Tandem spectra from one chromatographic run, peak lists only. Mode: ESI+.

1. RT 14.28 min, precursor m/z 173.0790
- over 50%: 173.0785
- 5 to 20%: 135.1000; 144.0868; 155.0597; 158.9724; 159.0853; 160.1010
- up to 5%: 147.0884

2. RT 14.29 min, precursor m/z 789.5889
- over 50%: 789.5818
- 5 to 20%: 150.1283; 151.1322; 172.1186; 217.1016
- up to 5%: 216.9308; 218.1038; 243.0813; 271.9863; 383.3111; 515.9399; 519.9619; 526.8643; 549.3785; 554.3342; 632.4051; 634.5597; 724.8415; 725.5865; 765.0279; 771.6089; 787.6232

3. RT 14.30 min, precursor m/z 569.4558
- over 50%: 569.4521
- 5 to 20%: 134.0966; 150.1275; 151.1321; 226.9490; 282.2761; 283.2802; 310.3064; 362.9254; 366.1360; 430.9088; 521.5803; 527.3576; 527.4268; 532.4520; 544.4170; 566.4648; 566.5564; 567.3667; 567.4222; 567.4755; 567.5739

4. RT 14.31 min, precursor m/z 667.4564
- over 50%: 150.1266
- 20 to 50%: 151.1284; 665.3615; 667.4553
- 5 to 20%: 135.1161; 158.9637; 191.0537; 256.9191; 276.0755; 311.2953; 337.0917; 346.1457; 430.9152; 464.1835; 603.1921; 604.5860; 622.2463; 625.1767; 633.0507; 663.6586; 664.9333; 665.5568

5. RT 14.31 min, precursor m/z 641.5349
- over 50%: 150.1273; 641.5311
- 20 to 50%: 599.4774
- 5 to 20%: 136.1115; 172.1146; 222.0095; 310.3099; 323.1637; 339.2033; 343.2288; 357.2016; 359.2181; 378.7115; 470.3989; 471.1157; 571.4734; 597.4790; 598.4535; 600.4882; 638.6018; 639.5114; 639.5632

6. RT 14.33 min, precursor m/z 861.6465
- over 50%: 150.1254; 226.9508; 254.1627; 255.9342; 858.5586; 859.6708
- 20 to 50%: 158.9661; 199.0019; 262.1255; 315.0120; 321.0097; 352.9116; 474.9417; 527.2658; 581.2339; 656.8951; 666.8895; 711.5658; 737.5030; 858.6650; 859.6061; 860.0651

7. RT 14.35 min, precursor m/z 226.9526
- over 50%: 97.0982; 158.9722; 166.1539; 167.1470; 168.0694; 184.2032; 185.1011; 209.1133; 225.1474
- 20 to 50%: 90.9773; 154.1168; 155.0620; 161.0137; 211.1167

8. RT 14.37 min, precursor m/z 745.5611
- over 50%: 745.5560
- 5 to 20%: 150.1273; 189.1356; 227.9526; 537.2835; 540.8826; 709.3732; 743.6372
- up to 5%: 135.0061; 135.1033; 137.1093; 270.9786; 315.0722; 336.9381; 429.2183; 485.3204; 505.4281; 523.3478; 608.9144; 703.5830; 743.0046; 743.5612

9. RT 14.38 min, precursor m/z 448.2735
- over 50%: 167.9956; 448.2697
- 20 to 50%: 226.9531
- 5 to 20%: 95.0850; 139.9882; 168.9916; 169.0746; 173.0751; 174.0166; 210.0062; 243.9417; 270.9761; 309.9907; 364.9503; 376.3062; 381.2855; 382.3023; 418.3128; 430.3488; 445.3506; 446.3516; 446.3738

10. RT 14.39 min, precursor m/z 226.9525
- over 50%: 109.0984; 111.0864; 111.1196; 142.1320; 142.1581; 167.1444; 171.1563; 184.2032; 185.9848; 212.1693; 225.1458
- 20 to 50%: 158.9622; 186.1043; 197.1086; 208.1647; 225.1129

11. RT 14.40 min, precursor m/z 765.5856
- over 50%: 763.5667; 765.5796
- 20 to 50%: 150.1257
- 5 to 20%: 116.0510; 129.9872; 131.1651; 136.1114; 151.1320; 172.1124; 226.9512; 297.2518; 310.9385; 362.9153; 422.8880; 483.3258; 544.3981; 630.5391; 682.9845; 702.5010; 762.5289; 763.3693; 763.6630

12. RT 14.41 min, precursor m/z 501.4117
- over 50%: 226.9500
- 20 to 50%: 199.1818; 459.3651; 461.3394; 463.3609; 499.3891; 501.4182
- 5 to 20%: 158.9619; 184.2032; 233.0467; 309.9882; 326.2188; 362.9206; 363.9381; 368.9149; 401.2721; 462.3402; 477.3662; 478.3351; 498.2745; 498.4090; 499.4911

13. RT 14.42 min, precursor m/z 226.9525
- over 50%: 111.1165; 158.9639; 184.2125; 209.1048
- 20 to 50%: 149.1374; 166.1579; 186.1070; 200.1294; 212.1201; 226.9531

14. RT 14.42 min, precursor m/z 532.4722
- over 50%: 532.4744
- 20 to 50%: 489.4127; 529.4203; 530.4689
- 5 to 20%: 95.0597; 180.1339; 200.9551; 219.1836; 226.9479; 261.1133; 270.9879; 311.2940; 345.2212; 351.2687; 355.3424; 366.1375; 382.4051; 396.9108; 467.2918; 493.3500; 530.2681; 530.3845

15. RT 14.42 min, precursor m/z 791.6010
- over 50%: 789.5809; 791.5997
- 5 to 20%: 116.0551; 135.0096; 150.1268; 156.1445; 158.9635; 216.9354; 217.1062; 226.9507; 324.9011; 379.1763; 438.1246; 469.2082; 471.0995; 474.1225; 516.9219; 590.3475; 610.8558; 686.9224; 726.3099; 787.5704

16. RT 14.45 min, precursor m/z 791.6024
- over 50%: 789.5842; 791.6013
- 20 to 50%: 150.1295
- 5 to 20%: 95.0889; 116.0512; 185.9931; 200.9541; 217.1086; 270.9836; 420.8804; 437.3336; 441.2378; 528.8668; 585.2332; 600.8238; 613.4360; 660.8085; 787.6221; 788.5145; 788.6302; 789.6913
- up to 5%: 172.1194

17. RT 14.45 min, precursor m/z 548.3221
- over 50%: 359.2012; 361.1983
- 20 to 50%: 150.1275; 299.1776; 546.4977; 548.3193
- 5 to 20%: 129.9940; 135.1079; 152.9898; 172.1121; 219.0456; 297.1593; 298.3470; 312.3088; 327.1705; 360.2056; 362.2019; 488.4076; 501.4084; 507.3696; 509.3722; 545.4771

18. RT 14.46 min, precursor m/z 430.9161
- over 50%: 226.9504
- 20 to 50%: 158.9642; 428.3313
- 5 to 20%: 122.0284; 134.9946; 136.0186; 150.1305; 167.9998; 227.9557; 257.1488; 261.0602; 291.1621; 294.9335; 298.0210; 327.1902; 350.1991; 371.2544; 428.2047; 428.2942; 428.4211; 429.2998; 429.3256

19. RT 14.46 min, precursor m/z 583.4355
- over 50%: 150.1276; 583.4360
- 20 to 50%: 580.5913; 581.4288; 581.4696
- 5 to 20%: 134.1127; 136.1150; 151.1370; 213.1706; 239.1658; 282.2790; 296.3262; 315.0051; 322.0234; 385.8946; 447.9061; 539.4288; 540.4383; 563.5209; 565.5419; 580.5436; 581.5840

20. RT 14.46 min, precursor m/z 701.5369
- over 50%: 150.1290; 701.5291
- 20 to 50%: 184.0732; 226.9508
- 5 to 20%: 129.9827; 136.1121; 151.1320; 158.9636; 189.1510; 217.1055; 282.2827; 362.9311; 401.9543; 430.9104; 431.9068; 499.8952; 566.8870; 632.5699; 633.5548; 679.6447; 698.4993; 699.4153

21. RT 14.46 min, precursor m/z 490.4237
- over 50%: 226.9532; 490.4227
- 20 to 50%: 158.9635; 167.9937; 177.0480; 216.9247; 270.3164; 352.8887; 446.3422; 447.3596; 487.3850; 488.4111
- 5 to 20%: 195.0604; 242.2782; 278.2215; 310.3143; 402.2736; 420.8852; 450.3898; 464.4054; 486.9485; 488.7595

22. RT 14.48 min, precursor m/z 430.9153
- over 50%: 226.9530
- 20 to 50%: 150.1239; 158.9652
- 5 to 20%: 136.1083; 159.9649; 160.0354; 183.0517; 223.1673; 227.9502; 229.1922; 294.9402; 295.9391; 297.1420; 301.2211; 314.1931; 386.2737; 403.2239; 428.3280; 428.4371; 429.2512; 429.3234; 429.3666

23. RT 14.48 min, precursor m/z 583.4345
- over 50%: 150.1288; 583.4276
- 20 to 50%: 536.5649; 581.5877
- 5 to 20%: 136.1160; 147.1148; 164.1425; 226.9433; 266.2628; 282.2896; 283.2832; 301.1589; 340.2909; 379.9399; 380.9569; 404.3916; 541.4338; 568.5461; 580.4891; 580.5773; 580.6631; 581.2993

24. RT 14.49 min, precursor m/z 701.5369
- over 50%: 150.1274; 701.5318
- 20 to 50%: 189.1371; 226.9524; 362.9299; 430.9111
- 5 to 20%: 135.1046; 136.1116; 151.1306; 158.9635; 173.0806; 195.1159; 242.1077; 256.9094; 398.3472; 431.9189; 566.8876; 567.4220; 698.6274; 699.3713; 699.5216; 699.6689

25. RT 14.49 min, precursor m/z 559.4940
- over 50%: 150.1277; 559.4905
- 20 to 50%: 515.4178; 556.4859; 557.4820
- 5 to 20%: 90.9773; 135.0986; 136.1100; 151.1344; 172.1132; 179.0990; 216.9529; 226.9501; 281.2236; 310.7911; 352.8980; 369.2437; 423.9404; 433.0032; 517.3376; 517.4572; 556.4231

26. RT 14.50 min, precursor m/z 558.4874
- over 50%: 558.4852
- 20 to 50%: 352.8981; 556.4902
- 5 to 20%: 150.1269; 158.9661; 200.9523; 216.9263; 218.9211; 226.9486; 254.2441; 282.2746; 283.2797; 300.2791; 301.2386; 329.3248; 420.8831; 513.4247; 517.4305; 524.2544; 556.4184; 556.4565; 556.6079

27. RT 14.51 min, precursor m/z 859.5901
- over 50%: 791.6011; 792.6041
- 20 to 50%: 150.1288; 226.9514; 789.5752; 790.5807
- 5 to 20%: 134.9992; 151.1306; 229.1441; 309.9954; 320.8567; 354.9036; 356.2697; 466.8747; 533.4764; 549.3409; 566.8915; 586.9532; 629.5553; 793.6114; 813.5849; 857.1988

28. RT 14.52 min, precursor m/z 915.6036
- over 50%: 915.5997
- 5 to 20%: 226.9518; 243.9425; 244.9818; 260.9553; 319.2274; 347.1023; 362.9292; 495.5672; 496.5847; 532.4744; 631.3397; 632.3298; 659.3613; 687.3970; 688.4088; 780.8635; 789.5792; 791.5998; 880.5831; 912.6243; 913.7189

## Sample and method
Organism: Streptococcus sobrinus
Instrument: maXis
Material: biofilm extract
Study: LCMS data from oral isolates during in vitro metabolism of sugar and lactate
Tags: oral bacteria
Accession: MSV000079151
